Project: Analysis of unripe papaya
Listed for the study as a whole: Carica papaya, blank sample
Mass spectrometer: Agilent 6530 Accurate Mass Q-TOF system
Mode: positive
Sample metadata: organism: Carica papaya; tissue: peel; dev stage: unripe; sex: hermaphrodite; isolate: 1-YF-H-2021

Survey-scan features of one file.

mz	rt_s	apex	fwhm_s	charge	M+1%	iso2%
420.321	2166	2.0e3	24	-	-	-
218.210	2166	1.7e3	11	-	-	-
391.286	2167	1.8e3	6	-	-	-
291.252	2167	1.2e3	4	-	-	-
424.360	2167	1.6e3	13	-	-	-
642.499	2167	1.5e3	18	-	-	-
158.080	2167	1.3e3	15	-	-	-
228.195	2169	1.4e3	5	-	-	-
424.353	2169	1.3e3	1	-	-	-
424.282	2169	1.2e3	14	-	-	-
666.644	2169	1.3e3	5	-	-	-
424.359	2170	1.6e3	3	-	-	-
115.083	2171	1.2e3	3	-	-	-
308.278	2171	1.4e3	30	-	-	-
218.214	2171	1.3e3	2	-	-	-
672.524	2171	1.8e3	10	-	-	-
327.252	2172	2.2e3	16	-	-	-
218.210	2172	1.7e3	5	-	-	-
141.112	2172	1.2e3	7	-	-	-
490.394	2172	1.2e3	11	-	-	-
408.308	2173	1.7e3	5	-	-	-
336.310	2173	1.2e3	10	-	-	-
158.963	2174	1.4e3	15	-	-	-
246.241	2176	1.5e3	11	-	-	-
226.179	2176	1.2e3	6	-	-	-
424.359	2177	1.5e3	9	-	-	-
694.140	2178	2.4e3	21	-	-	-
158.963	2178	1.2e3	3	-	-	-
115.085	2179	1.4e3	30	-	-	-
628.498	2179	2.1e3	6	-	-	-
660.492	2179	1.2e3	9	-	-	-
327.252	2179	1.5e3	3	-	-	-
98.060	2179	1.3e3	8	-	-	-
228.195	2180	1.5e3	12	-	-	-
408.308	2181	1.7e3	5	-	-	-
185.096	2181	1.5e3	5	-	-	-
420.317	2181	1.2e3	1	-	-	-
396.331	2181	2.8e3	85	-	-	-
274.275	2182	1.5e3	5	-	-	-
420.322	2184	1.5e3	21	-	-	-
239.129	2185	2.2e3	17	-	-	-
584.471	2185	2.8e3	7	1	35	-
391.285	2186	2.0e3	27	-	-	-
380.335	2186	1.2e3	9	-	-	-
424.283	2186	1.2e3	7	-	-	-
336.311	2186	1.2e3	2	-	-	-
185.096	2187	1.6e3	2	-	-	-
408.310	2189	1.5e3	4	-	-	-
380.331	2189	1.4e3	6	-	-	-
149.023	2189	1.3e3	36	-	-	-
541.451	2190	1.3e3	7	-	-	-
239.129	2190	2.1e3	9	-	-	-
540.446	2191	2.8e3	9	-	-	-
408.360	2191	1.2e3	5	-	-	-
246.243	2192	1.5e3	13	-	-	-
228.197	2192	1.4e3	13	-	-	-
468.387	2192	1.3e3	2	-	-	-
497.422	2195	1.2e3	7	-	-	-
468.395	2195	1.2e3	5	-	-	-
308.277	2196	1.3e3	16	-	-	-
98.061	2196	1.2e3	10	-	-	-
274.273	2197	1.8e3	21	-	-	-
424.284	2197	1.6e3	11	-	-	-
158.963	2198	1.3e3	14	-	-	-
141.112	2198	1.2e3	4	-	-	-
227.180	2199	1.6e3	4	-	-	-
424.358	2199	1.5e3	21	-	-	-
660.490	2199	1.3e3	24	-	-	-
208.168	2199	1.3e3	6	-	-	-
244.193	2200	1.8e3	2	-	-	-
218.211	2200	1.6e3	9	-	-	-
748.037	2200	1.6e3	20	-	-	-
694.141	2200	2.0e3	21	-	-	-
391.284	2200	1.8e3	9	-	-	-
486.389	2201	2.7e3	6	1	38	-
420.319	2202	1.4e3	11	-	-	-
616.462	2202	1.8e3	20	-	-	-
244.191	2202	1.3e3	3	-	-	-
193.145	2203	1.3e3	17	-	-	-
227.175	2203	1.3e3	2	-	-	-
391.332	2203	1.4e3	4	-	-	-
218.211	2205	1.9e3	7	-	-	-
424.360	2205	1.4e3	4	-	-	-
158.964	2205	1.3e3	4	-	-	-
274.273	2206	2.0e3	19	-	-	-
468.393	2206	1.3e3	18	-	-	-
347.314	2207	1.6e3	10	-	-	-
488.391	2207	1.5e3	7	-	-	-
246.244	2207	1.2e3	3	-	-	-
142.097	2207	1.2e3	19	-	-	-
365.342	2207	1.3e3	7	-	-	-
488.396	2208	1.5e3	1	-	-	-
158.081	2208	1.2e3	18	-	-	-
239.129	2209	2.3e3	19	-	-	-
391.283	2209	1.6e3	2	-	-	-
218.208	2209	1.5e3	2	-	-	-
308.278	2210	1.4e3	12	-	-	-
149.023	2210	1.2e3	4	-	-	-
409.199	2210	1.6e3	6	-	-	-
328.319	2212	1.3e3	7	-	-	-
424.282	2212	1.2e3	8	-	-	-
924.015	2213	2.1e3	21	-	-	-
424.357	2213	1.5e3	9	-	-	-
418.339	2213	2.8e3	7	-	-	-
466.399	2214	1.3e3	7	-	-	-
457.329	2214	2.7e3	7	1	42	-
504.389	2214	1.2e3	8	-	-	-
419.323	2215	1.9e3	3	-	-	-
399.325	2215	1.9e3	5	-	-	-
419.318	2215	1.9e3	8	-	-	-
352.304	2216	1.7e3	6	-	-	-
452.392	2216	1.2e3	3	-	-	-
660.489	2217	1.2e3	15	-	-	-
142.097	2217	1.4e3	6	-	-	-
308.275	2219	1.2e3	2	-	-	-
352.308	2219	1.7e3	1	-	-	-
408.363	2219	1.4e3	2	-	-	-
488.393	2219	1.4e3	15	-	-	-
424.356	2219	1.3e3	4	-	-	-
408.308	2219	2.1e3	12	-	-	-
486.389	2219	1.7e3	6	-	-	-
141.113	2220	1.3e3	10	-	-	-
227.177	2220	1.2e3	6	-	-	-
103.955	2221	1.2e3	25	-	-	-
748.038	2221	1.7e3	20	-	-	-
274.272	2222	1.9e3	5	-	-	-
408.306	2222	2.2e3	2	-	-	-
218.210	2222	1.9e3	11	-	-	-
424.283	2222	1.6e3	1	-	-	-
308.279	2222	1.2e3	8	-	-	-
391.287	2225	2.2e3	15	-	-	-
274.273	2225	1.9e3	11	-	-	-
158.963	2226	1.3e3	16	-	-	-
246.242	2227	1.2e3	6	-	-	-
408.318	2228	1.6e3	1	-	-	-
572.436	2228	2.1e3	11	-	-	-
424.354	2228	1.2e3	1	-	-	-
444.399	2229	1.2e3	2	-	-	-
352.305	2229	1.8e3	17	-	-	-
391.283	2230	1.7e3	4	-	-	-
244.189	2230	1.5e3	3	-	-	-
488.394	2230	1.2e3	18	-	-	-
660.489	2231	1.3e3	29	-	-	-
424.360	2231	1.3e3	6	-	-	-
419.316	2232	2.3e3	15	-	-	-
239.128	2232	1.9e3	18	-	-	-
924.013	2232	2.6e3	21	-	-	-
408.320	2233	1.4e3	1	-	-	-
403.233	2233	1.4e3	17	-	-	-
408.308	2233	1.9e3	5	-	-	-
748.038	2233	1.5e3	10	-	-	-
142.099	2233	1.5e3	9	-	-	-
419.314	2234	2.1e3	4	1	36	-
748.033	2234	1.5e3	1	-	-	-
435.343	2234	1.2e3	7	-	-	-
408.307	2235	1.8e3	1	-	-	-
424.283	2235	1.2e3	5	-	-	-
391.290	2236	2.0e3	2	-	-	-
163.075	2236	1.9e3	14	-	-	-
427.377	2236	2.5e3	15	-	-	-
274.275	2236	1.7e3	2	-	-	-
435.348	2237	1.2e3	3	-	-	-
408.308	2237	1.6e3	1	-	-	-
419.319	2238	2.1e3	6	-	-	-
226.178	2239	1.5e3	2	-	-	-
460.361	2239	1.3e3	6	-	-	-
308.279	2239	1.2e3	3	-	-	-
226.180	2240	1.6e3	5	-	-	-
142.097	2240	1.4e3	9	-	-	-
274.273	2241	2.0e3	7	-	-	-
427.379	2241	1.9e3	3	-	-	-
748.038	2241	1.5e3	9	-	-	-
460.363	2242	1.4e3	4	-	-	-
218.211	2244	1.7e3	21	-	-	-
616.464	2245	2.1e3	33	-	-	-
419.315	2245	2.0e3	10	1	37	-
417.338	2245	1.2e3	6	-	-	-
694.143	2246	2.0e3	2	-	-	-
427.377	2247	2.3e3	28	-	-	-
528.407	2247	2.1e3	4	-	-	-
352.305	2247	1.8e3	19	-	-	-
424.359	2247	1.4e3	16	-	-	-
518.405	2248	2.2e3	7	1	37	-
226.180	2249	1.7e3	5	-	-	-
142.097	2249	1.3e3	4	-	-	-
246.242	2249	1.6e3	9	-	-	-
924.013	2250	2.4e3	21	-	-	-
572.436	2250	2.2e3	19	-	-	-
239.131	2250	1.8e3	3	-	-	-
408.309	2250	1.6e3	3	-	-	-
218.211	2251	2.2e3	21	-	-	-
308.278	2252	1.3e3	18	-	-	-
616.462	2253	1.8e3	15	-	-	-
239.130	2253	1.8e3	2	-	-	-
424.362	2253	1.2e3	3	-	-	-
460.362	2253	1.7e3	9	-	-	-
748.037	2254	1.7e3	21	-	-	-
239.132	2255	1.5e3	3	-	-	-
158.080	2255	1.3e3	6	-	-	-
408.306	2256	1.6e3	3	-	-	-
239.129	2256	2.1e3	9	-	-	-
274.273	2258	2.2e3	18	-	-	-
352.306	2260	1.4e3	6	-	-	-
408.312	2260	1.7e3	5	-	-	-
226.179	2261	1.3e3	14	-	-	-
660.490	2262	1.2e3	5	-	-	-
158.963	2262	1.6e3	17	-	-	-
403.232	2262	1.2e3	20	-	-	-
142.098	2262	1.7e3	6	-	-	-
419.316	2263	1.3e3	13	-	-	-
193.144	2263	1.2e3	18	-	-	-
424.356	2263	1.2e3	3	-	-	-
246.241	2263	1.4e3	3	-	-	-
396.334	2265	1.9e3	3	-	-	-
228.198	2265	1.2e3	7	-	-	-
694.140	2266	2.4e3	17	-	-	-
528.410	2267	2.2e3	82	-	-	-
352.305	2267	1.7e3	11	-	-	-
239.131	2268	2.1e3	5	-	-	-
424.356	2268	1.2e3	15	-	-	-
408.313	2269	1.5e3	3	-	-	-
660.486	2269	1.6e3	5	-	-	-
393.207	2269	1.4e3	3	-	-	-
444.397	2270	1.3e3	10	-	-	-
393.204	2270	1.4e3	7	-	-	-
284.292	2272	1.4e3	2	-	-	-
391.285	2272	1.9e3	48	-	-	-
368.423	2273	1.9e3	36	-	-	-
226.179	2273	1.3e3	9	-	-	-
158.964	2275	1.5e3	12	-	-	-
103.956	2275	1.2e3	6	-	-	-
228.195	2276	1.3e3	16	-	-	-
408.310	2277	1.7e3	11	-	-	-
656.511	2277	2.2e3	21	-	-	-
484.382	2277	2.1e3	3	1	33	-
352.307	2279	1.8e3	4	-	-	-
163.075	2280	2.1e3	44	-	-	-
391.288	2280	1.7e3	5	-	-	-
616.457	2280	1.3e3	2	-	-	-
424.283	2280	1.2e3	15	-	-	-
572.434	2282	2.3e3	39	-	-	-
352.305	2282	1.4e3	8	-	-	-
424.362	2283	1.3e3	5	-	-	-
239.130	2283	1.8e3	15	-	-	-
408.311	2284	1.7e3	4	-	-	-
246.242	2284	1.3e3	18	-	-	-
444.398	2285	1.2e3	9	-	-	-
408.306	2286	1.5e3	2	-	-	-
419.316	2287	1.3e3	8	-	-	-
226.181	2287	1.2e3	7	-	-	-
228.196	2287	1.2e3	6	-	-	-
103.955	2288	1.2e3	3	-	-	-
572.427	2289	1.9e3	3	-	-	-
616.457	2289	1.9e3	3	-	-	-
391.284	2289	1.8e3	9	-	-	-
408.312	2290	2.1e3	4	-	-	-
391.281	2292	1.8e3	1	-	-	-
239.128	2293	1.8e3	3	-	-	-
924.015	2293	2.2e3	21	-	-	-
396.331	2294	2.8e3	54	-	-	-
274.271	2294	1.8e3	4	-	-	-
616.461	2294	2.4e3	58	-	-	-
484.384	2294	2.3e3	88	-	-	-
424.354	2295	1.3e3	4	-	-	-
341.306	2295	1.2e3	5	-	-	-
341.301	2295	1.3e3	5	-	-	-
228.194	2296	1.2e3	11	-	-	-
424.361	2297	1.2e3	9	-	-	-
399.326	2298	1.7e3	5	-	-	-
417.337	2299	1.6e3	9	-	-	-
246.244	2299	1.2e3	7	-	-	-
274.274	2300	1.8e3	15	-	-	-
408.312	2300	1.7e3	4	-	-	-
218.211	2300	2.1e3	20	-	-	-
163.075	2302	2.0e3	36	-	-	-
274.271	2303	1.9e3	2	-	-	-
408.308	2304	2.2e3	5	-	-	-
239.128	2304	1.7e3	12	-	-	-
391.285	2305	1.9e3	19	-	-	-
694.141	2306	2.0e3	21	-	-	-
748.037	2309	1.7e3	21	-	-	-
246.242	2309	1.2e3	8	-	-	-
158.964	2309	1.5e3	3	-	-	-
628.194	2311	1.2e3	6	-	-	-
424.284	2312	1.2e3	10	-	-	-
924.015	2313	2.0e3	21	-	-	-
274.273	2313	2.0e3	8	-	-	-
427.377	2315	2.3e3	49	-	-	-
924.008	2315	1.8e3	5	-	-	-
391.284	2316	2.0e3	16	-	-	-
408.314	2316	1.7e3	6	-	-	-
368.423	2316	1.2e3	18	-	-	-
618.564	2317	1.2e3	35	-	-	-
193.147	2317	1.2e3	4	-	-	-
748.038	2318	1.6e3	20	-	-	-
408.308	2321	1.6e3	1	-	-	-
763.524	2321	1.2e3	6	-	-	-
274.272	2321	1.7e3	3	-	-	-
228.195	2322	1.2e3	27	-	-	-
158.964	2323	1.3e3	18	-	-	-
193.146	2323	1.3e3	17	-	-	-
488.394	2324	1.9e3	16	-	-	-
141.113	2324	1.2e3	20	-	-	-
352.305	2325	1.6e3	23	-	-	-
408.311	2325	1.8e3	9	-	-	-
424.353	2326	1.2e3	2	-	-	-
142.099	2326	1.3e3	14	-	-	-
660.491	2328	1.2e3	17	-	-	-
694.141	2328	2.2e3	21	-	-	-
391.284	2328	1.9e3	25	-	-	-
218.209	2329	1.5e3	3	-	-	-
274.273	2331	2.1e3	9	-	-	-
764.522	2332	1.5e3	4	-	-	-
396.331	2333	2.5e3	142	-	-	-
618.564	2334	1.4e3	20	-	-	-
528.410	2334	2.1e3	75	-	-	-
368.423	2334	1.3e3	15	-	-	-
572.434	2334	2.1e3	101	-	-	-
239.132	2335	1.2e3	4	-	-	-
660.489	2336	1.3e3	9	-	-	-
158.963	2337	1.5e3	20	-	-	-
352.305	2338	1.6e3	37	-	-	-
664.457	2339	2.1e3	39	-	-	-
408.314	2339	1.2e3	2	-	-	-
408.310	2340	1.6e3	5	-	-	-
142.098	2341	1.6e3	11	-	-	-
688.504	2342	1.4e3	8	-	-	-
763.516	2343	2.5e3	33	-	-	-
274.271	2344	1.9e3	3	-	-	-
239.129	2346	1.8e3	16	-	-	-
764.525	2346	1.7e3	28	-	-	-
141.112	2346	1.2e3	4	-	-	-
924.014	2347	2.1e3	20	-	-	-
427.376	2348	1.7e3	9	1	47	-
506.367	2350	1.2e3	2	-	-	-
618.564	2351	1.4e3	28	-	-	-
274.272	2354	1.4e3	1	-	-	-
408.311	2355	1.6e3	4	-	-	-
142.097	2355	1.4e3	11	-	-	-
274.275	2356	1.9e3	2	-	-	-
246.242	2357	1.4e3	4	-	-	-
239.130	2358	1.4e3	6	-	-	-
158.963	2361	1.5e3	21	-	-	-
763.515	2362	1.7e3	10	-	-	-
274.273	2363	2.0e3	6	-	-	-
924.014	2363	2.0e3	21	-	-	-
408.310	2363	1.7e3	7	-	-	-
391.285	2363	1.7e3	18	-	-	-
218.210	2364	1.9e3	21	-	-	-
239.130	2365	1.5e3	5	-	-	-
502.411	2367	1.3e3	5	-	-	-
502.407	2367	1.5e3	14	-	-	-
568.477	2367	1.2e3	8	-	-	-
524.450	2368	1.4e3	8	-	-	-
748.038	2370	2.0e3	19	-	-	-
239.131	2370	1.3e3	3	-	-	-
763.519	2371	1.2e3	7	-	-	-
352.306	2371	1.5e3	24	-	-	-
694.141	2371	2.2e3	17	-	-	-
616.463	2371	1.7e3	20	-	-	-
274.274	2372	1.8e3	12	-	-	-
239.127	2372	1.3e3	4	-	-	-
408.307	2373	2.1e3	8	-	-	-
193.144	2374	1.5e3	2	-	-	-
528.410	2375	2.1e3	40	-	-	-
480.423	2375	1.4e3	8	-	-	-
408.311	2376	1.7e3	7	-	-	-
616.461	2377	1.5e3	8	-	-	-
163.074	2377	1.6e3	23	-	-	-
239.128	2377	1.3e3	3	-	-	-
396.334	2378	1.7e3	2	-	-	-
391.283	2378	1.7e3	17	-	-	-
924.015	2379	2.2e3	21	-	-	-
436.398	2379	1.3e3	9	-	-	-
246.243	2379	1.3e3	5	-	-	-
274.273	2382	1.8e3	6	-	-	-
239.128	2382	1.3e3	1	-	-	-
142.097	2382	1.2e3	17	-	-	-
239.132	2382	1.4e3	1	-	-	-
408.309	2386	1.8e3	9	-	-	-
274.274	2386	2.0e3	10	-	-	-
218.210	2386	1.6e3	12	-	-	-
660.492	2387	1.2e3	23	-	-	-
616.464	2388	1.6e3	10	-	-	-
616.459	2392	1.2e3	7	-	-	-
218.210	2392	1.5e3	3	-	-	-
408.311	2393	2.1e3	5	-	-	-
158.963	2394	1.4e3	17	-	-	-
239.129	2395	1.3e3	12	-	-	-
694.141	2396	2.2e3	21	-	-	-
748.036	2396	1.7e3	21	-	-	-
352.303	2396	1.4e3	2	-	-	-
142.098	2398	1.3e3	28	-	-	-
924.015	2399	2.1e3	20	-	-	-
158.963	2399	1.5e3	14	-	-	-
694.140	2400	2.0e3	11	-	-	-
748.037	2401	1.8e3	20	-	-	-
239.129	2401	1.3e3	2	-	-	-
352.306	2402	1.4e3	6	-	-	-
230.246	2404	1.2e3	9	-	-	-
